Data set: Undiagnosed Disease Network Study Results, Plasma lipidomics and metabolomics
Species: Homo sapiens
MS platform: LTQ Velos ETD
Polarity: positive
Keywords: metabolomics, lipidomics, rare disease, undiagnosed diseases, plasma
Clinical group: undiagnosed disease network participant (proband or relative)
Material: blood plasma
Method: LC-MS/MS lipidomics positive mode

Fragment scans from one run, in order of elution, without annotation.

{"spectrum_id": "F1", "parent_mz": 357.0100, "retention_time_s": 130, "mz": [143.082, 247.093, 252.998, 267.013, 295.009, 296.987, 311.003, 313.019, 338.998, 357.009], "i": [18, 108, 20, 27, 15, 177, 151, 14, 16, 1000]}

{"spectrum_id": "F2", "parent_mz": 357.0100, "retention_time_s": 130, "mz": [241.101, 246.952, 294.962, 296.994, 299.130, 310.051, 310.933, 312.930, 338.018, 339.063], "i": [121, 102, 505, 497, 86, 154, 1000, 316, 157, 769]}

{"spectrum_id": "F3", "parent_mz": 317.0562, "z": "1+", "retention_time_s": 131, "mz": [271.004, 288.993, 298.181, 299.038], "i": [1000, 424, 31, 646]}

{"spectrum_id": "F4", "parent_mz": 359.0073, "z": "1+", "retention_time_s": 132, "mz": [239.129, 296.961, 298.112, 299.006, 312.102, 313.021, 339.101, 340.152, 341.109, 342.249], "i": [122, 314, 109, 400, 229, 1000, 388, 139, 782, 180]}

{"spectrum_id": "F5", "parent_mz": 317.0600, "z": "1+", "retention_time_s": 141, "mz": [213.045, 231.056, 243.056, 271.051, 289.061, 299.046, 317.056], "i": [6, 7, 7, 79, 142, 49, 1000]}

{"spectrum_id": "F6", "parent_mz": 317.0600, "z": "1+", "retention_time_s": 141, "mz": [246.201, 257.063, 258.095, 259.256, 271.126, 272.197, 274.135, 281.197, 289.090, 299.212], "i": [94, 381, 145, 124, 929, 95, 110, 89, 524, 1000]}

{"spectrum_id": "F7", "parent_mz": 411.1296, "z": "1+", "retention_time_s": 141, "mz": [127.015, 197.057, 227.068, 353.077], "i": [265, 155, 1000, 149]}

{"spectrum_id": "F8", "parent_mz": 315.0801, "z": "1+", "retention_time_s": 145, "mz": [255.026, 257.170, 269.072, 278.950, 283.102, 287.025, 296.205, 297.090, 298.034, 300.135], "i": [135, 120, 87, 158, 100, 344, 169, 1000, 124, 86]}

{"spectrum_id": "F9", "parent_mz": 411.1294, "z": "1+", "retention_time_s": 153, "mz": [99.050, 116.952, 126.877, 127.016, 143.035, 197.058, 227.068, 339.343, 353.073, 373.149], "i": [44, 51, 55, 244, 45, 189, 1000, 53, 163, 48]}

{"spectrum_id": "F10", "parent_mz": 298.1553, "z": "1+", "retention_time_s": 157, "mz": [133.979, 176.066, 216.132, 238.026, 239.275, 252.877, 279.712, 280.335, 281.290, 284.257], "i": [265, 365, 804, 189, 355, 213, 544, 1000, 431, 212]}

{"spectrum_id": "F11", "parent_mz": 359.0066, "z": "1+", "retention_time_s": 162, "mz": [137.015, 197.050, 213.015, 226.961, 271.103, 276.995, 285.089, 311.160, 314.902, 341.242], "i": [220, 227, 194, 171, 1000, 566, 286, 203, 199, 296]}

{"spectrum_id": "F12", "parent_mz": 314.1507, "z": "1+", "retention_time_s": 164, "mz": [149.952, 182.147, 192.034, 195.192, 232.150, 271.306, 272.236, 282.304, 286.200, 297.159], "i": [162, 295, 228, 145, 309, 206, 128, 233, 166, 1000]}

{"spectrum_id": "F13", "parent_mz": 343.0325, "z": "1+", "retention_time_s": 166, "mz": [181.127, 196.965, 213.230, 237.144, 239.096, 255.037, 261.076, 269.201, 311.264, 325.151], "i": [140, 156, 253, 142, 168, 1000, 416, 533, 251, 256]}

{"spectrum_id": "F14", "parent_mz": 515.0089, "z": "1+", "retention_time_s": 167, "mz": [104.992, 186.996, 268.999], "i": [323, 1000, 504]}

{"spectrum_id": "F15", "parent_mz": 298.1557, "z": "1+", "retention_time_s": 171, "mz": [164.007, 210.072, 216.117, 223.996, 237.999, 239.144, 263.280, 266.161, 280.152, 281.142], "i": [127, 308, 575, 199, 134, 175, 167, 426, 1000, 500]}

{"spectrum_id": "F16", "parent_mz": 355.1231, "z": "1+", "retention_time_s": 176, "mz": [149.128, 229.199, 255.177, 295.247, 296.153, 297.155, 319.226, 328.163, 337.215, 338.411], "i": [69, 184, 74, 74, 753, 1000, 184, 67, 400, 68]}

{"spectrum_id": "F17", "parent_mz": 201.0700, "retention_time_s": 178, "mz": [101.064, 109.124, 114.071, 141.012, 158.947, 160.026, 166.196, 169.094, 183.124, 184.203], "i": [295, 155, 212, 583, 199, 1000, 108, 89, 951, 339]}

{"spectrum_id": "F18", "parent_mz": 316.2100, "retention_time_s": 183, "mz": [102.029, 122.991, 175.940, 184.079, 216.081, 255.138, 256.112, 257.096, 260.150, 298.121], "i": [1000, 226, 134, 175, 993, 126, 85, 194, 68, 49]}

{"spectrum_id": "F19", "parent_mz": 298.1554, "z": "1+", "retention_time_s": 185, "mz": [198.111, 216.268, 238.017, 257.173, 261.927, 263.155, 266.165, 269.203, 280.153, 281.182], "i": [118, 103, 113, 374, 159, 114, 210, 117, 1000, 248]}

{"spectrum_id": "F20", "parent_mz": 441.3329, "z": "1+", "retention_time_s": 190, "mz": [101.998, 140.077, 184.063, 258.145, 302.116, 311.218, 341.105, 380.179, 423.133, 424.127], "i": [1000, 243, 432, 452, 255, 115, 570, 161, 312, 105]}

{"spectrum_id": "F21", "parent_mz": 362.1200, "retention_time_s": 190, "mz": [104.992, 149.071, 150.091, 151.099, 168.102, 195.022, 204.181, 214.054, 298.155, 362.117], "i": [42, 124, 163, 46, 188, 65, 84, 132, 217, 1000]}

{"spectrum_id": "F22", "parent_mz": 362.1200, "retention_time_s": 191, "mz": [150.122, 168.048, 176.098, 204.140, 214.056, 298.220, 302.105, 343.373, 344.322, 345.130], "i": [263, 278, 212, 307, 206, 921, 449, 359, 1000, 887]}

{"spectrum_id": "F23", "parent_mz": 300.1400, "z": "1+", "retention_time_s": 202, "mz": [86.123, 99.009, 151.052, 168.144, 183.105, 240.163, 241.044, 272.197, 282.186, 283.075], "i": [319, 71, 70, 63, 60, 99, 86, 70, 705, 1000]}

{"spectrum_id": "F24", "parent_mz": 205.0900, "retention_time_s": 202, "mz": [98.952, 110.074, 129.137, 150.847, 159.117, 160.947, 162.929, 178.960, 190.048, 205.088], "i": [77, 70, 81, 83, 109, 87, 170, 245, 68, 1000]}

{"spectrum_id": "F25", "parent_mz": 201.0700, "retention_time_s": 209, "mz": [81.117, 88.051, 95.072, 141.998, 157.078, 157.986, 158.897, 159.847, 173.220, 183.204], "i": [53, 1000, 240, 248, 79, 125, 58, 351, 40, 310]}

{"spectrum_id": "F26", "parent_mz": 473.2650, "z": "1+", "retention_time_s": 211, "mz": [357.210, 384.961, 412.915, 414.130, 417.276, 429.279, 437.481, 455.208, 456.257, 464.961], "i": [200, 227, 322, 141, 179, 158, 211, 1000, 214, 162]}

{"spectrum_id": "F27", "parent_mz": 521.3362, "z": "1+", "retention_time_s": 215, "mz": [401.033, 461.130, 462.347, 463.175, 485.409, 489.420, 502.812, 503.509, 504.319, 513.049], "i": [87, 83, 114, 169, 1000, 116, 323, 619, 723, 101]}

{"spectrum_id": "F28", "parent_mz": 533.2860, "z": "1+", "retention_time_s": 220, "mz": [443.168, 459.274, 469.222, 472.896, 474.898, 497.350, 501.219, 515.364, 516.433, 525.059], "i": [189, 73, 919, 76, 86, 133, 1000, 501, 149, 211]}

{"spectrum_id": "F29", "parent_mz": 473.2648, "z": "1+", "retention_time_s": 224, "mz": [399.111, 413.326, 415.186, 417.180, 419.396, 437.312, 454.184, 455.279, 456.243, 463.990], "i": [156, 158, 319, 140, 109, 249, 187, 1000, 99, 202]}

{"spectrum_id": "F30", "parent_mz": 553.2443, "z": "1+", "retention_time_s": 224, "mz": [195.042, 236.285, 280.973, 326.683, 369.181, 439.130, 477.308, 491.296, 493.073, 495.191], "i": [202, 75, 65, 68, 101, 576, 74, 68, 229, 1000]}

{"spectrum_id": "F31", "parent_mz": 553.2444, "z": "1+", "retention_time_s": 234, "mz": [98.868, 177.132, 195.042, 339.998, 369.184, 402.156, 408.185, 426.170, 439.128, 495.191], "i": [62, 68, 200, 63, 122, 64, 65, 56, 483, 1000]}

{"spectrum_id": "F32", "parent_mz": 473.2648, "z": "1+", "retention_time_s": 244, "mz": [279.255, 316.264, 317.671, 343.137, 375.280, 413.455, 415.203, 419.393, 437.211, 455.332], "i": [155, 220, 142, 178, 177, 332, 1000, 242, 276, 653]}

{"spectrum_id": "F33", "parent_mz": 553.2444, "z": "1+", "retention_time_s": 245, "mz": [195.043, 265.199, 281.185, 297.855, 309.953, 369.182, 439.130, 495.192, 501.504, 522.969], "i": [182, 63, 65, 63, 57, 127, 448, 1000, 75, 71]}

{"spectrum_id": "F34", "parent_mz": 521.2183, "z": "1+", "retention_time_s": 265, "mz": [260.216, 264.242, 392.326, 401.078, 413.737, 461.013, 485.310, 502.445, 503.326, 504.250], "i": [66, 224, 98, 78, 344, 136, 143, 921, 1000, 329]}

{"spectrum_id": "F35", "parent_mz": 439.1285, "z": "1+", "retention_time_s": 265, "mz": [194.965, 283.064, 313.053, 382.972], "i": [625, 77, 1000, 344]}

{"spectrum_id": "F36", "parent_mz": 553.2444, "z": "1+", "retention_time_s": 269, "mz": [170.933, 195.042, 256.875, 279.123, 280.178, 369.177, 438.455, 439.129, 495.190], "i": [72, 319, 67, 70, 54, 85, 56, 613, 1000]}

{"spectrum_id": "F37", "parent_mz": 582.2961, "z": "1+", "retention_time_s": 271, "mz": [195.042, 313.121, 369.183, 439.128, 495.191], "i": [336, 52, 156, 730, 1000]}

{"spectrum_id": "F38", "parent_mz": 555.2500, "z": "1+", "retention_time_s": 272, "mz": [469.467, 495.111, 496.075, 497.097], "i": [30, 370, 1000, 627]}

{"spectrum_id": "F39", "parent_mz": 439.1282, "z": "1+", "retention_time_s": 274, "mz": [164.986, 194.953, 283.056, 313.040, 383.002], "i": [52, 980, 75, 1000, 470]}

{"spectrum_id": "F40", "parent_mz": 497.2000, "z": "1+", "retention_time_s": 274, "mz": [181.026, 195.042, 196.045, 314.124, 370.186, 371.189, 439.128, 440.132, 441.134, 497.197], "i": [273, 637, 306, 373, 745, 466, 225, 1000, 853, 736]}

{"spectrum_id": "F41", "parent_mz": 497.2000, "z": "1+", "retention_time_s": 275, "mz": [370.161, 439.200, 440.110, 441.044], "i": [110, 263, 1000, 339]}

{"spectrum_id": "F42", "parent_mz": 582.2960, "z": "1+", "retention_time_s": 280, "mz": [195.042, 313.120, 369.183, 439.128, 495.191], "i": [247, 55, 205, 634, 1000]}

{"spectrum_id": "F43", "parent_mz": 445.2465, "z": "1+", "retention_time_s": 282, "mz": [331.272, 356.995, 385.196, 399.300, 409.246, 417.265, 427.246, 428.211, 429.116, 436.816], "i": [76, 87, 107, 89, 188, 67, 1000, 114, 306, 151]}

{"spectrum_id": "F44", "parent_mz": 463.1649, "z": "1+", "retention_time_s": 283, "mz": [188.965, 245.118, 253.104, 274.952, 351.010, 407.019, 445.252], "i": [31, 32, 31, 197, 95, 1000, 104]}

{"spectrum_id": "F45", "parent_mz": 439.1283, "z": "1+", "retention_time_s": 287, "mz": [165.031, 189.031, 195.042, 245.094, 283.110, 313.120, 383.066, 439.128], "i": [104, 64, 1000, 48, 33, 318, 43, 451]}

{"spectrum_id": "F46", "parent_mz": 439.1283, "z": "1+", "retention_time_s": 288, "mz": [194.933, 313.018, 379.177, 381.047, 383.069, 403.151, 409.341, 420.284, 421.189, 422.131], "i": [561, 340, 113, 86, 358, 121, 109, 81, 1000, 77]}

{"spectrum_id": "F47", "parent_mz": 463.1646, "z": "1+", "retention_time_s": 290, "mz": [275.003, 351.015, 407.095, 427.330, 445.191], "i": [129, 60, 1000, 30, 163]}

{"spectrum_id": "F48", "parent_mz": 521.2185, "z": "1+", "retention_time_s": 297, "mz": [264.281, 279.249, 346.220, 347.241, 463.197, 467.459, 485.332, 502.390, 503.352, 504.303], "i": [237, 211, 152, 720, 281, 133, 410, 868, 1000, 435]}

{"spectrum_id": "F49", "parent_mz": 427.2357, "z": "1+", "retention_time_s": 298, "mz": [129.008, 269.246, 287.180, 315.161, 343.189, 367.217, 369.244, 381.379, 409.216, 410.343], "i": [164, 652, 125, 87, 100, 152, 270, 120, 1000, 303]}

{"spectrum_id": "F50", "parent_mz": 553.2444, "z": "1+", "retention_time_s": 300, "mz": [172.819, 178.945, 195.042, 231.129, 341.682, 439.129, 441.882, 493.072, 495.191, 535.295], "i": [57, 87, 118, 77, 69, 456, 56, 181, 1000, 104]}

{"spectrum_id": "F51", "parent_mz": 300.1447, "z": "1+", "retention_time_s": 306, "mz": [166.080, 240.054, 241.023, 244.237, 253.078, 254.220, 257.863, 265.168, 282.171, 283.170], "i": [87, 196, 100, 157, 68, 127, 69, 90, 829, 1000]}

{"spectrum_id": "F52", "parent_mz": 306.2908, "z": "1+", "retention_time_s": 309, "mz": [124.930, 150.128, 190.165, 207.123, 222.272, 243.781, 250.970, 260.190, 278.102, 289.210], "i": [491, 296, 460, 922, 264, 325, 326, 334, 368, 1000]}

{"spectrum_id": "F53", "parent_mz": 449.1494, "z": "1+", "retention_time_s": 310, "mz": [389.197, 392.359, 392.987, 403.215, 413.248, 430.262, 431.272], "i": [42, 31, 1000, 52, 114, 74, 367]}

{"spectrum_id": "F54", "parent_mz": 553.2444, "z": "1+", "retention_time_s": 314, "mz": [381.158, 493.063, 494.180, 495.105, 497.339, 517.316, 530.802, 534.477, 535.254, 541.596], "i": [45, 181, 47, 1000, 36, 46, 38, 81, 221, 44]}

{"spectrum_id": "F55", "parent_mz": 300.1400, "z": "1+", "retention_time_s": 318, "mz": [155.062, 212.217, 215.020, 240.305, 241.224, 242.109, 268.230, 280.920, 282.291, 283.259], "i": [125, 129, 130, 340, 156, 127, 206, 123, 829, 1000]}

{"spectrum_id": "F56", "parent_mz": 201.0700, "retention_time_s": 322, "mz": [103.100, 109.071, 142.002, 145.018, 151.195, 160.102, 168.866, 173.155, 183.216, 184.022], "i": [97, 644, 346, 535, 311, 1000, 210, 444, 512, 209]}

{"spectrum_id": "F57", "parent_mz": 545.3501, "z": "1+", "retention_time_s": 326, "mz": [415.184, 457.131, 485.110, 486.081, 487.062, 500.887, 509.276, 510.356, 527.162, 528.156], "i": [107, 103, 846, 222, 379, 164, 124, 110, 1000, 344]}

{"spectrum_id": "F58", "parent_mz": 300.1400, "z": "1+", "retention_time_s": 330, "mz": [142.101, 186.136, 226.125, 240.123, 241.122, 254.261, 257.846, 264.292, 282.318, 283.252], "i": [70, 68, 137, 400, 97, 108, 84, 77, 755, 1000]}

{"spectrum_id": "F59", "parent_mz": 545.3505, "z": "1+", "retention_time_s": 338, "mz": [183.997, 445.042, 470.761, 471.390, 473.523, 485.058, 487.216, 509.485, 526.735, 527.397], "i": [133, 153, 82, 113, 97, 804, 224, 88, 211, 1000]}

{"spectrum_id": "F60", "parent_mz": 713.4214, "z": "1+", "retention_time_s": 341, "mz": [215.997, 298.075, 416.191, 459.133, 499.167, 500.300, 581.338, 655.327, 695.343, 696.447], "i": [515, 1000, 47, 42, 922, 56, 294, 72, 77, 47]}

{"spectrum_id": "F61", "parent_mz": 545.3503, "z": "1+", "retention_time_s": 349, "mz": [237.093, 371.246, 446.997, 469.403, 485.230, 503.372, 509.226, 510.280, 526.412, 527.352], "i": [151, 178, 188, 141, 864, 144, 162, 138, 653, 1000]}

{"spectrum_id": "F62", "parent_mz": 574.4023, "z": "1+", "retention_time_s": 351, "mz": [431.301, 451.423, 452.388, 486.522, 487.239, 516.300, 555.417, 556.338, 557.413, 574.402], "i": [178, 132, 355, 122, 680, 156, 205, 1000, 615, 212]}

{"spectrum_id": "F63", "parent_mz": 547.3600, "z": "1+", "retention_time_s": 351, "mz": [121.064, 123.042, 133.086, 177.113, 212.206, 247.207, 248.209, 291.232, 292.234, 455.190], "i": [274, 213, 1000, 294, 159, 194, 226, 263, 387, 316]}

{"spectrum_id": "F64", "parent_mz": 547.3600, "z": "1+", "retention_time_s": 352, "mz": [323.102, 455.256, 463.188, 487.160, 488.325, 511.057, 529.397, 530.305, 538.261, 538.943], "i": [49, 65, 50, 127, 69, 55, 576, 1000, 528, 171]}

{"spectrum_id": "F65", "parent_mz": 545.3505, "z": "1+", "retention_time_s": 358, "mz": [184.079, 422.264, 485.119, 485.960, 487.173, 489.348, 526.265, 527.237, 527.926, 536.263], "i": [178, 121, 591, 149, 297, 155, 1000, 765, 190, 107]}

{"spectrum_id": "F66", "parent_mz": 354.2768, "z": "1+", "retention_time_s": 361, "mz": [88.093, 103.010, 175.084, 224.163, 231.238, 252.230, 266.325, 267.115, 336.257, 337.260], "i": [123, 147, 82, 61, 62, 85, 59, 1000, 245, 174]}

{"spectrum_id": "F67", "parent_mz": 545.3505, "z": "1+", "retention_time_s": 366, "mz": [196.944, 243.039, 325.182, 481.942, 485.014, 487.116, 500.726, 526.228, 527.385, 537.010], "i": [121, 129, 110, 86, 391, 111, 102, 521, 1000, 164]}

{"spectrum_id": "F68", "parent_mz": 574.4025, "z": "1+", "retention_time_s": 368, "mz": [197.145, 237.878, 360.395, 375.172, 377.201, 428.052, 431.235, 487.297, 555.332, 568.976], "i": [34, 33, 37, 1000, 40, 36, 628, 219, 36, 33]}

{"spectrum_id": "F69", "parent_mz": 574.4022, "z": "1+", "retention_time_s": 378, "mz": [431.232, 487.261, 489.123, 515.311, 516.385, 555.506, 556.399, 557.360, 565.133, 566.011], "i": [314, 1000, 36, 49, 65, 140, 230, 85, 262, 44]}

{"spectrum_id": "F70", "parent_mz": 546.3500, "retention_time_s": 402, "mz": [104.107, 105.110, 167.980, 184.073, 185.077, 186.078, 485.205, 528.335, 546.345], "i": [412, 123, 31, 1000, 366, 217, 51, 117, 402]}

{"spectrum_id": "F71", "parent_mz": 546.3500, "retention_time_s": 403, "mz": [184.034, 185.120, 186.016, 526.695, 527.320, 528.289, 529.307], "i": [378, 105, 46, 55, 1000, 708, 218]}

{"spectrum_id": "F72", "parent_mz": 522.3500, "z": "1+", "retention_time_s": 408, "mz": [104.107, 105.110, 184.074, 185.077, 186.078, 458.407, 504.336, 522.346], "i": [396, 136, 1000, 360, 233, 44, 119, 244]}

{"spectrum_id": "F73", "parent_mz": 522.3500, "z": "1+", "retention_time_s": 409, "mz": [183.970, 184.973, 185.969, 457.410, 458.318, 485.298, 486.333, 502.332, 503.252, 504.234], "i": [370, 135, 63, 50, 39, 79, 59, 47, 848, 1000]}

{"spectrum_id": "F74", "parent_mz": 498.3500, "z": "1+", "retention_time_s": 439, "mz": [104.107, 184.074, 185.077, 186.078], "i": [55, 1000, 404, 338]}

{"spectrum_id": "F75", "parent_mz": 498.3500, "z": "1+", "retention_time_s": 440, "mz": [183.977, 185.000, 185.976, 478.268, 479.272, 480.258], "i": [796, 374, 263, 37, 214, 1000]}

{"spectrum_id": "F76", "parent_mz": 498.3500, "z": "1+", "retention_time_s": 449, "mz": [104.107, 105.110, 184.074, 185.077, 186.078, 479.333, 480.336, 498.346], "i": [399, 117, 1000, 360, 200, 43, 77, 205]}

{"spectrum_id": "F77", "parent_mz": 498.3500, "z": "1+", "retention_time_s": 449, "mz": [104.040, 183.971, 184.978, 479.270, 480.237], "i": [71, 290, 112, 1000, 325]}

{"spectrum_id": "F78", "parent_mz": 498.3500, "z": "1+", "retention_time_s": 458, "mz": [104.107, 105.110, 184.073, 185.077, 186.078, 479.332, 480.336, 498.345], "i": [390, 137, 1000, 345, 222, 36, 86, 254]}

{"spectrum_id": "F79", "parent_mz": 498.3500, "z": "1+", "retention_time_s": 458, "mz": [104.046, 105.060, 184.029, 185.041, 186.080, 478.456, 479.350, 480.322], "i": [96, 35, 359, 142, 64, 42, 1000, 781]}

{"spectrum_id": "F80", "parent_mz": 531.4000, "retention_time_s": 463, "mz": [104.107, 105.110, 184.073, 185.077, 186.078, 513.394, 531.403], "i": [534, 136, 1000, 352, 279, 175, 601]}

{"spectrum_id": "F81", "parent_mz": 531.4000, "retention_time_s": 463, "mz": [184.011, 185.017, 186.006, 511.410, 512.349, 513.336], "i": [401, 122, 60, 47, 1000, 900]}

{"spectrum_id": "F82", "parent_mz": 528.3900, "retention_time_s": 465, "mz": [104.107, 184.074, 510.384, 528.396], "i": [484, 1000, 112, 390]}

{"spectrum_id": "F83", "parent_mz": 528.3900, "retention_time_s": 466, "mz": [183.993, 510.301, 511.309], "i": [406, 1000, 317]}

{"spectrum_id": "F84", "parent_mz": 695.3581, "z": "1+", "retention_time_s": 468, "mz": [491.372, 553.315, 567.657, 592.254, 637.604, 643.577, 656.917, 663.534, 677.539, 687.027], "i": [341, 477, 1000, 342, 784, 533, 492, 358, 940, 408]}

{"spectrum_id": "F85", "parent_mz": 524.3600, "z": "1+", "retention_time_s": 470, "mz": [184.010, 185.027, 186.027, 504.304, 505.322, 506.279], "i": [276, 112, 59, 51, 529, 1000]}

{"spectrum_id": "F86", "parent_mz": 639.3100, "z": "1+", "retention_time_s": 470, "mz": [338.027, 393.086, 394.090, 395.093, 526.184, 527.186, 582.246, 583.249, 639.312], "i": [31, 43, 67, 68, 132, 288, 207, 1000, 159]}

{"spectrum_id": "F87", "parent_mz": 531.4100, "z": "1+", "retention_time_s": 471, "mz": [104.107, 105.110, 184.074, 185.077, 186.078, 470.263, 513.394], "i": [410, 137, 1000, 347, 283, 59, 104]}

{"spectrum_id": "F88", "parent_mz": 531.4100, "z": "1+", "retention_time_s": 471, "mz": [183.964, 184.974, 185.980, 470.168, 511.340, 512.323, 513.324], "i": [232, 91, 52, 37, 44, 307, 1000]}

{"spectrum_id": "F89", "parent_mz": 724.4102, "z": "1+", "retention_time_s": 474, "mz": [93.004, 105.131, 108.008, 184.075, 312.382, 413.035, 484.088, 525.176, 581.243, 637.304], "i": [33, 35, 44, 50, 33, 63, 39, 195, 1000, 463]}

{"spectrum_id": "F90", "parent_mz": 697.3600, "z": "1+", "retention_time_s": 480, "mz": [343.096, 417.212, 607.100, 612.311, 623.229, 637.191, 638.253, 639.286, 679.317, 680.362], "i": [96, 82, 71, 69, 108, 1000, 176, 259, 271, 214]}

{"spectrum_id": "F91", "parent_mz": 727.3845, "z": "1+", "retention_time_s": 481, "mz": [313.119, 369.183, 557.207, 613.270, 614.275, 669.332, 670.339, 727.391], "i": [65, 347, 154, 674, 76, 1000, 119, 61]}

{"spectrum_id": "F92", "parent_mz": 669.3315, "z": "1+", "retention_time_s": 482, "mz": [181.027, 283.110, 313.121, 369.183, 370.187, 557.208, 558.211, 613.271, 614.274, 669.333], "i": [198, 124, 314, 1000, 146, 524, 108, 889, 220, 416]}

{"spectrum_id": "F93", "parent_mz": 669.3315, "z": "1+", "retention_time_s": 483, "mz": [369.143, 557.167, 613.194, 613.874], "i": [139, 146, 1000, 56]}

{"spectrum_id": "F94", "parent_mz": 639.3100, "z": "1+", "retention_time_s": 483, "mz": [393.087, 394.090, 395.092, 526.184, 527.187, 582.246, 583.249, 639.314], "i": [42, 81, 67, 142, 288, 208, 1000, 147]}

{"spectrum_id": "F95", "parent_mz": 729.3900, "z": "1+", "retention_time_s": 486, "mz": [369.182, 370.185, 371.192, 558.210, 559.208, 613.268, 614.272, 615.276, 670.337, 671.338], "i": [222, 244, 100, 130, 170, 130, 599, 675, 664, 1000]}

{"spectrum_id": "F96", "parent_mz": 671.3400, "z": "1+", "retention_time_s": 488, "mz": [181.026, 313.120, 369.183, 370.187, 371.189, 558.210, 559.213, 614.273, 615.276, 671.339], "i": [255, 260, 642, 907, 348, 540, 350, 1000, 779, 452]}

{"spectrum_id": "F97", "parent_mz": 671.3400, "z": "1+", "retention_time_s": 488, "mz": [369.135, 370.133, 558.126, 613.563, 614.218, 614.991], "i": [52, 61, 77, 263, 1000, 258]}

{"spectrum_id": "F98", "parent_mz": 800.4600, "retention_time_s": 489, "mz": [487.281, 520.304, 669.148, 670.268, 671.386, 715.440, 738.766, 781.828, 782.534, 791.078], "i": [318, 158, 589, 1000, 436, 287, 188, 211, 222, 339]}

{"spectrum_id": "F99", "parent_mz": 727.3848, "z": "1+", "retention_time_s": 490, "mz": [109.134, 156.195, 250.311, 293.922, 369.183, 521.705, 557.206, 613.270, 664.841, 669.332], "i": [48, 48, 53, 49, 306, 46, 185, 792, 59, 1000]}

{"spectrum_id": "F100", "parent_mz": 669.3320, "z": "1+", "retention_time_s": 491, "mz": [181.026, 245.094, 283.110, 313.120, 369.183, 383.198, 501.144, 557.207, 613.269, 669.332], "i": [162, 73, 110, 281, 989, 35, 39, 534, 1000, 493]}
